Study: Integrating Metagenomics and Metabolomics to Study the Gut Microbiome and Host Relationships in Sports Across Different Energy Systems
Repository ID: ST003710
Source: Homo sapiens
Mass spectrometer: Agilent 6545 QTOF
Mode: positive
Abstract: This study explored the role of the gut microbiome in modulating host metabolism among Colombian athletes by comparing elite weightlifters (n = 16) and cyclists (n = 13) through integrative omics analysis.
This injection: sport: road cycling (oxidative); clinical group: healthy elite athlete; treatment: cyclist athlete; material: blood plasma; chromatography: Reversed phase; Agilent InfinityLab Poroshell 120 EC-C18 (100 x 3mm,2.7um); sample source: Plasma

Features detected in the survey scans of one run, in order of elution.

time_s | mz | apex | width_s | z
318 | 102.947 | 1.5e3 | 12 | -
320 | 488.271 | 2.9e3 | 4 | -
320 | 102.091 | 1.4e3 | 14 | -
322 | 601.266 | 6.6e3 | 5 | 1
323 | 680.406 | 2.2e3 | 4 | -
326 | 453.343 | 1.4e3 | 21 | -
327 | 227.128 | 3.5e3 | 4 | -
327 | 99.958 | 1.5e3 | 57 | -
331 | 299.139 | 5.3e3 | 3 | -
331 | 285.123 | 4.9e3 | 4 | -
331 | 532.296 | 4.5e3 | 4 | 1
331 | 584.261 | 3.9e3 | 4 | -
331 | 133.065 | 1.3e3 | 7 | -
332 | 300.147 | 5.3e3 | 4 | 1
332 | 293.138 | 3.1e3 | 4 | -
332 | 583.255 | 2.3e3 | 4 | -
332 | 287.137 | 2.1e3 | 4 | -
333 | 77.941 | 1.6e3 | 20 | -
338 | 347.016 | 1.3e3 | 6 | -
341 | 576.323 | 4.6e3 | 4 | -
343 | 76.943 | 1.3e3 | 5 | -
346 | 96.938 | 1.3e3 | 5 | -
347 | 119.089 | 1.4e3 | 11 | -
349 | 620.350 | 6.2e3 | 4 | 1
352 | 102.013 | 1.2e3 | 19 | -
353 | 118.943 | 1.4e3 | 14 | -
354 | 286.202 | 7.7e3 | 4 | -
354 | 117.935 | 1.3e3 | 9 | -
357 | 664.374 | 4.1e3 | 5 | -
357 | 331.205 | 2.5e3 | 4 | -
357 | 97.008 | 1.6e3 | 46 | -
357 | 283.243 | 1.2e3 | 11 | -
358 | 310.201 | 6.4e3 | 6 | 1
360 | 105.070 | 1.4e3 | 5 | -
363 | 100.957 | 1.8e3 | 8 | -
364 | 708.402 | 2.2e3 | 4 | 1
368 | 106.942 | 2.5e3 | 8 | -
369 | 72.946 | 2.0e3 | 90 | -
370 | 123.117 | 1.5e3 | 5 | -
372 | 130.065 | 7.1e3 | 6 | -
373 | 273.222 | 3.4e3 | 5 | -
376 | 464.218 | 1.6e3 | 4 | -
378 | 121.064 | 3.5e3 | 15 | -
378 | 165.055 | 1.3e3 | 7 | -
379 | 327.197 | 2.0e3 | 4 | -
379 | 345.208 | 1.2e3 | 4 | -
380 | 229.144 | 5.4e3 | 5 | -
380 | 119.088 | 1.3e3 | 9 | -
380 | 147.116 | 1.2e3 | 8 | -
381 | 255.211 | 4.3e3 | 4 | -
381 | 300.217 | 1.5e3 | 6 | -
382 | 361.201 | 6.5e3 | 3 | -
384 | 310.202 | 3.4e3 | 5 | -
386 | 102.946 | 1.6e3 | 6 | -
392 | 75.974 | 1.5e3 | 4 | -
392 | 99.959 | 1.4e3 | 40 | -
394 | 194.118 | 4.7e3 | 332 | -
394 | 312.217 | 2.2e3 | 6 | -
395 | 109.101 | 1.3e3 | 7 | -
395 | 243.006 | 1.2e3 | 17 | -
396 | 97.953 | 1.4e3 | 11 | -
400 | 221.190 | 2.9e3 | 11 | -
401 | 330.227 | 1.3e3 | 4 | -
404 | 312.218 | 3.9e3 | 4 | -
405 | 76.943 | 1.4e3 | 5 | -
406 | 480.316 | 2.4e3 | 4 | -
407 | 72.946 | 1.9e3 | 34 | -
407 | 84.938 | 1.3e3 | 21 | -
409 | 118.097 | 1.2e3 | 6 | -
410 | 299.110 | 3.1e3 | 4 | -
410 | 414.338 | 2.6e3 | 3 | -
411 | 157.050 | 2.2e3 | 6 | -
415 | 270.280 | 1.8e3 | 7 | -
416 | 299.139 | 1.3e3 | 5 | -
418 | 107.086 | 1.6e3 | 6 | -
419 | 464.119 | 4.6e3 | 5 | 1
419 | 505.146 | 3.1e3 | 5 | 1
419 | 270.198 | 2.7e3 | 4 | -
419 | 147.117 | 1.7e3 | 7 | -
419 | 351.163 | 1.5e3 | 6 | -
419 | 121.101 | 1.4e3 | 12 | -
419 | 151.032 | 1.3e3 | 4 | -
420 | 423.092 | 1.8e3 | 4 | -
420 | 489.175 | 1.7e3 | 3 | -
420 | 135.117 | 1.6e3 | 6 | -
420 | 159.117 | 1.3e3 | 8 | -
420 | 233.111 | 1.3e3 | 3 | -
420 | 119.088 | 1.3e3 | 12 | -
421 | 213.164 | 1.5e3 | 7 | -
426 | 109.101 | 2.4e3 | 5 | -
429 | 373.275 | 1.4e3 | 4 | -
430 | 198.185 | 5.4e3 | 4 | -
430 | 226.181 | 4.1e3 | 4 | -
430 | 179.071 | 1.3e3 | 4 | -
430 | 601.266 | 1.3e3 | 8 | -
431 | 151.076 | 7.6e3 | 4 | -
431 | 123.081 | 1.4e3 | 9 | -
431 | 95.086 | 1.3e3 | 14 | -
432 | 507.162 | 2.1e3 | 4 | -
432 | 105.070 | 1.7e3 | 16 | -
433 | 255.210 | 2.4e3 | 5 | -
433 | 181.159 | 1.2e3 | 7 | -
435 | 255.160 | 2.6e3 | 6 | -
435 | 294.168 | 1.8e3 | 3 | -
435 | 163.148 | 1.7e3 | 5 | -
437 | 283.242 | 7.6e3 | 5 | 1
437 | 106.942 | 1.8e3 | 17 | -
437 | 338.233 | 1.7e3 | 5 | -
438 | 257.227 | 1.5e3 | 6 | -
439 | 67.998 | 1.9e3 | 4 | -
439 | 160.060 | 1.8e3 | 9 | -
440 | 128.951 | 1.4e3 | 8 | -
441 | 105.034 | 1.5e3 | 6 | -
442 | 358.260 | 2.1e3 | 5 | -
442 | 161.097 | 1.7e3 | 4 | -
446 | 117.935 | 1.8e3 | 11 | -
447 | 507.163 | 4.5e3 | 5 | 1
447 | 113.964 | 3.4e3 | 9 | -
447 | 353.179 | 2.7e3 | 3 | -
447 | 295.204 | 2.3e3 | 4 | -
447 | 145.101 | 2.0e3 | 5 | -
448 | 273.221 | 4.9e3 | 4 | -
448 | 215.180 | 2.8e3 | 4 | -
448 | 346.009 | 2.1e3 | 13 | -
448 | 77.039 | 2.0e3 | 7 | -
448 | 441.153 | 1.6e3 | 4 | -
448 | 99.958 | 1.4e3 | 29 | -
448 | 491.190 | 1.3e3 | 4 | -
448 | 385.310 | 1.2e3 | 7 | -
449 | 246.152 | 3.8e3 | 9 | -
449 | 414.301 | 2.7e3 | 8 | -
449 | 1001.247 | 1.9e3 | 6 | -
449 | 875.971 | 1.5e3 | 4 | -
449 | 1001.394 | 1.2e3 | 4 | -
450 | 715.949 | 1.5e3 | 11 | -
451 | 919.782 | 6.9e3 | 7 | -
451 | 804.810 | 5.0e3 | 8 | -
451 | 664.162 | 3.8e3 | 9 | -
451 | 829.752 | 2.8e3 | 11 | -
451 | 920.210 | 2.7e3 | 11 | -
451 | 805.438 | 2.5e3 | 9 | -
451 | 737.289 | 2.2e3 | 8 | -
451 | 663.762 | 2.0e3 | 5 | 2
451 | 830.153 | 1.8e3 | 10 | -
451 | 804.558 | 1.7e3 | 6 | -
451 | 737.994 | 1.6e3 | 13 | -
452 | 948.512 | 8.5e3 | 11 | -
452 | 737.956 | 8.1e3 | 10 | -
452 | 830.200 | 7.2e3 | 13 | -
452 | 737.400 | 6.6e3 | 7 | -
452 | 919.639 | 6.4e3 | 12 | 1
452 | 804.936 | 6.0e3 | 10 | -
452 | 948.654 | 5.5e3 | 11 | -
452 | 805.061 | 5.2e3 | 9 | -
452 | 715.722 | 3.5e3 | 7 | -
452 | 715.500 | 3.5e3 | 6 | -
452 | 804.686 | 2.9e3 | 7 | 2
452 | 512.268 | 2.7e3 | 5 | -
452 | 919.497 | 2.7e3 | 8 | -
452 | 920.355 | 2.6e3 | 10 | -
452 | 805.312 | 2.4e3 | 9 | -
452 | 1072.574 | 2.3e3 | 4 | 3
452 | 805.562 | 2.3e3 | 5 | -
452 | 715.834 | 2.2e3 | 11 | -
452 | 948.134 | 2.0e3 | 11 | -
452 | 603.696 | 1.7e3 | 8 | -
452 | 948.569 | 1.3e3 | 9 | -
453 | 829.448 | 8.2e3 | 9 | 1
453 | 947.795 | 7.2e3 | 9 | 1
453 | 919.925 | 5.3e3 | 12 | -
453 | 920.069 | 4.6e3 | 13 | -
453 | 664.061 | 4.0e3 | 13 | -
453 | 663.963 | 3.9e3 | 11 | -
453 | 89.940 | 2.9e3 | 9 | -
453 | 829.869 | 2.6e3 | 9 | -
453 | 829.898 | 2.4e3 | 5 | -
453 | 1072.741 | 2.3e3 | 8 | 3
453 | 72.946 | 2.0e3 | 209 | -
453 | 947.652 | 2.0e3 | 13 | -
453 | 715.390 | 1.6e3 | 10 | -
453 | 513.271 | 1.5e3 | 5 | -
453 | 955.784 | 1.5e3 | 6 | -
453 | 603.784 | 1.4e3 | 9 | -
454 | 738.067 | 6.2e3 | 8 | -
454 | 257.227 | 4.7e3 | 4 | -
454 | 830.325 | 4.3e3 | 8 | -
454 | 715.612 | 3.2e3 | 9 | -
454 | 663.862 | 3.2e3 | 15 | 2
454 | 829.322 | 3.0e3 | 12 | -
454 | 737.678 | 1.7e3 | 8 | -
455 | 299.139 | 6.3e3 | 4 | -
455 | 568.244 | 6.2e3 | 4 | 1
455 | 584.263 | 6.0e3 | 4 | -
455 | 285.124 | 5.0e3 | 4 | -
455 | 607.252 | 3.5e3 | 3 | -
455 | 583.255 | 2.8e3 | 5 | -
455 | 638.181 | 1.8e3 | 5 | -
455 | 637.176 | 1.8e3 | 5 | -
455 | 664.462 | 1.3e3 | 8 | -
455 | 603.971 | 1.2e3 | 8 | -
456 | 738.290 | 2.3e3 | 12 | -
458 | 355.263 | 2.1e3 | 3 | -
458 | 373.276 | 1.4e3 | 4 | -
459 | 209.117 | 4.6e3 | 4 | -
459 | 251.128 | 2.3e3 | 5 | -
460 | 430.295 | 6.3e3 | 5 | 1
460 | 448.307 | 3.0e3 | 5 | 1
460 | 488.298 | 2.4e3 | 6 | -
460 | 1047.947 | 1.3e3 | 8 | -
460 | 140.068 | 1.3e3 | 16 | -
461 | 412.286 | 7.5e3 | 4 | -
461 | 466.316 | 6.7e3 | 4 | 1
461 | 414.301 | 5.9e3 | 4 | 1
461 | 432.310 | 2.7e3 | 7 | -
461 | 1079.955 | 1.4e3 | 6 | -
461 | 1047.501 | 1.4e3 | 4 | 3
461 | 450.320 | 1.3e3 | 5 | -
462 | 626.355 | 2.4e3 | 4 | 1
462 | 266.248 | 2.0e3 | 4 | -
462 | 1080.298 | 1.2e3 | 5 | -
463 | 1080.073 | 1.7e3 | 7 | -
463 | 102.947 | 1.6e3 | 10 | -
463 | 663.872 | 1.4e3 | 7 | -
465 | 464.283 | 1.5e3 | 4 | -
466 | 484.291 | 1.7e3 | 4 | -
468 | 585.271 | 6.5e3 | 5 | 1
468 | 177.128 | 3.2e3 | 6 | -
469 | 149.023 | 3.3e3 | 5 | -
469 | 118.097 | 1.4e3 | 53 | -
471 | 99.959 | 1.3e3 | 50 | -
472 | 233.191 | 5.1e3 | 3 | -
472 | 198.185 | 5.1e3 | 5 | -
472 | 275.201 | 3.7e3 | 4 | -
472 | 144.102 | 1.3e3 | 5 | -
473 | 360.275 | 3.7e3 | 4 | 1
473 | 207.175 | 2.2e3 | 22 | -
473 | 93.984 | 1.5e3 | 18 | -
474 | 249.221 | 2.4e3 | 16 | 1
474 | 301.217 | 1.8e3 | 4 | -
474 | 737.960 | 1.4e3 | 18 | -
478 | 281.051 | 2.9e3 | 4 | -
479 | 107.049 | 6.6e3 | 6 | 1
479 | 334.123 | 4.3e3 | 5 | 1
479 | 163.111 | 1.3e3 | 7 | -
480 | 318.080 | 2.8e3 | 8 | -
480 | 384.275 | 2.5e3 | 4 | -
480 | 295.062 | 2.3e3 | 4 | -
480 | 147.080 | 2.0e3 | 5 | -
480 | 261.080 | 2.0e3 | 4 | -
481 | 205.122 | 1.6e3 | 8 | -
482 | 223.133 | 6.8e3 | 4 | -
482 | 108.913 | 1.2e3 | 5 | -
483 | 123.117 | 1.5e3 | 11 | -
484 | 250.178 | 5.2e3 | 8 | 1
484 | 109.101 | 3.2e3 | 12 | -
484 | 95.086 | 2.5e3 | 9 | -
484 | 211.169 | 2.0e3 | 10 | -
484 | 165.164 | 1.3e3 | 9 | -
485 | 175.148 | 1.3e3 | 11 | -
486 | 340.249 | 6.3e3 | 3 | -
486 | 228.196 | 1.4e3 | 9 | -
487 | 106.992 | 2.5e3 | 11 | -
489 | 195.101 | 1.5e3 | 4 | -
490 | 830.198 | 1.2e3 | 5 | -
491 | 279.093 | 6.5e3 | 5 | -
491 | 225.043 | 3.4e3 | 4 | -
491 | 223.063 | 2.4e3 | 4 | -
491 | 207.032 | 2.1e3 | 6 | -
493 | 262.216 | 1.8e3 | 5 | -
493 | 87.925 | 1.7e3 | 7 | -
493 | 106.943 | 1.6e3 | 7 | -
494 | 77.039 | 5.1e3 | 7 | -
494 | 340.249 | 3.1e3 | 4 | -
495 | 330.264 | 3.0e3 | 4 | -
496 | 991.276 | 1.4e3 | 5 | -
496 | 102.055 | 1.3e3 | 5 | -
497 | 225.196 | 3.0e3 | 5 | -
498 | 601.265 | 1.9e3 | 5 | 1
498 | 718.279 | 1.6e3 | 8 | 2
499 | 299.140 | 1.4e3 | 6 | -
500 | 289.217 | 7.1e3 | 4 | -
500 | 448.306 | 7.0e3 | 5 | 1
500 | 225.149 | 1.9e3 | 5 | -
501 | 231.101 | 6.5e3 | 4 | -
501 | 115.054 | 5.1e3 | 4 | -
501 | 154.078 | 4.8e3 | 4 | -
501 | 141.070 | 3.6e3 | 4 | -
501 | 142.078 | 3.2e3 | 4 | -
501 | 326.048 | 2.9e3 | 4 | -
501 | 152.062 | 2.0e3 | 5 | -
501 | 829.943 | 1.9e3 | 12 | -
501 | 470.288 | 1.2e3 | 4 | -
502 | 158.073 | 6.2e3 | 4 | -
502 | 153.070 | 5.2e3 | 4 | -
502 | 342.093 | 4.0e3 | 5 | 1
502 | 184.088 | 3.7e3 | 4 | -
502 | 230.094 | 2.2e3 | 5 | -
502 | 169.065 | 2.0e3 | 4 | -
502 | 330.265 | 2.0e3 | 4 | -
502 | 128.062 | 1.7e3 | 3 | -
502 | 616.253 | 1.5e3 | 4 | -
502 | 1026.265 | 1.5e3 | 10 | -
502 | 599.250 | 1.4e3 | 5 | -
503 | 260.169 | 1.3e3 | 9 | -
503 | 122.054 | 1.2e3 | 26 | -
504 | 1026.522 | 1.3e3 | 10 | -
506 | 249.222 | 3.9e3 | 12 | 1
507 | 107.049 | 3.8e3 | 9 | -
507 | 233.117 | 2.9e3 | 3 | -
507 | 273.110 | 2.4e3 | 5 | -
507 | 321.091 | 2.0e3 | 4 | -
508 | 149.059 | 1.5e3 | 5 | -
510 | 285.290 | 1.7e3 | 5 | -
511 | 883.758 | 1.6e3 | 8 | -
511 | 116.972 | 1.2e3 | 8 | -
511 | 988.283 | 1.2e3 | 4 | -
512 | 981.615 | 4.8e3 | 7 | -
512 | 981.950 | 3.3e3 | 9 | -
512 | 981.394 | 2.7e3 | 4 | 3
512 | 1079.557 | 2.1e3 | 7 | -
512 | 987.952 | 1.7e3 | 5 | -
513 | 357.279 | 6.7e3 | 4 | 1
513 | 365.277 | 4.6e3 | 4 | -
513 | 981.504 | 3.5e3 | 11 | 3
513 | 586.360 | 2.5e3 | 4 | -
513 | 1079.177 | 2.0e3 | 5 | -
513 | 883.558 | 1.7e3 | 8 | -
513 | 959.604 | 1.6e3 | 4 | -
513 | 1079.685 | 1.3e3 | 7 | -
513 | 1079.809 | 1.2e3 | 6 | -
514 | 301.285 | 4.8e3 | 3 | -
514 | 1079.301 | 2.4e3 | 8 | -
514 | 1063.547 | 1.4e3 | 13 | -
515 | 887.656 | 3.5e3 | 6 | -
515 | 986.003 | 2.0e3 | 6 | 3
515 | 887.548 | 1.9e3 | 13 | 2
515 | 988.828 | 1.4e3 | 8 | -
515 | 992.161 | 1.4e3 | 4 | -
515 | 1063.292 | 1.2e3 | 5 | -
515 | 887.755 | 3.8e3 | 8 | -
515 | 1093.491 | 3.6e3 | 10 | -
515 | 1093.236 | 3.1e3 | 8 | -
515 | 986.226 | 2.5e3 | 7 | 2
515 | 986.115 | 2.1e3 | 10 | 3
515 | 874.852 | 1.9e3 | 7 | -
515 | 874.948 | 1.7e3 | 5 | -
516 | 1093.807 | 5.8e3 | 9 | -
516 | 1096.171 | 2.2e3 | 8 | -
516 | 1093.735 | 1.9e3 | 11 | 3
516 | 981.167 | 1.7e3 | 10 | -
516 | 248.124 | 1.4e3 | 8 | -
516 | 1096.050 | 1.4e3 | 13 | -
516 | 883.859 | 1.3e3 | 13 | -
516 | 1057.290 | 1.2e3 | 4 | -
516 | 977.716 | 1.2e3 | 8 | 3
517 | 985.719 | 7.0e3 | 7 | 3
517 | 881.653 | 5.9e3 | 9 | 1
517 | 882.354 | 5.9e3 | 9 | -
517 | 416.214 | 5.7e3 | 8 | 1
517 | 386.291 | 5.0e3 | 4 | -
517 | 971.608 | 4.7e3 | 7 | 3
517 | 971.492 | 4.3e3 | 11 | 3
517 | 979.278 | 3.7e3 | 8 | -
517 | 702.342 | 3.3e3 | 7 | 1
517 | 1080.674 | 3.2e3 | 4 | -
517 | 1083.802 | 3.0e3 | 9 | -
517 | 881.554 | 2.9e3 | 9 | -
517 | 1080.548 | 2.8e3 | 8 | -
517 | 887.448 | 2.8e3 | 5 | -
517 | 887.349 | 2.7e3 | 8 | 2
517 | 982.496 | 2.7e3 | 9 | 1
517 | 1083.677 | 2.6e3 | 5 | 2
517 | 971.874 | 2.6e3 | 10 | 2
517 | 982.719 | 2.6e3 | 5 | 1
517 | 982.281 | 2.6e3 | 12 | 3
517 | 984.264 | 2.5e3 | 9 | -
517 | 1080.299 | 2.3e3 | 10 | 2
517 | 1099.683 | 2.1e3 | 8 | -
517 | 1088.671 | 1.9e3 | 10 | -
517 | 1090.926 | 1.8e3 | 11 | -
517 | 1014.394 | 1.7e3 | 11 | -
517 | 985.382 | 1.7e3 | 7 | -
517 | 1081.051 | 1.7e3 | 10 | -
517 | 887.146 | 1.6e3 | 7 | -
517 | 815.425 | 1.4e3 | 10 | -
517 | 983.610 | 1.4e3 | 9 | -
517 | 960.496 | 1.3e3 | 6 | -
517 | 1087.427 | 1.2e3 | 6 | -
517 | 967.929 | 1.2e3 | 11 | -
517 | 1014.145 | 1.2e3 | 9 | -
518 | 869.046 | 5.7e3 | 7 | -
518 | 1089.178 | 4.8e3 | 5 | -
518 | 288.156 | 4.0e3 | 12 | -
518 | 1000.273 | 3.8e3 | 8 | -
518 | 1000.392 | 3.7e3 | 8 | -
518 | 1014.646 | 3.7e3 | 5 | -
518 | 1050.161 | 3.5e3 | 7 | -
518 | 985.491 | 2.9e3 | 6 | 3
518 | 1000.737 | 2.9e3 | 7 | -
518 | 869.549 | 2.5e3 | 7 | -
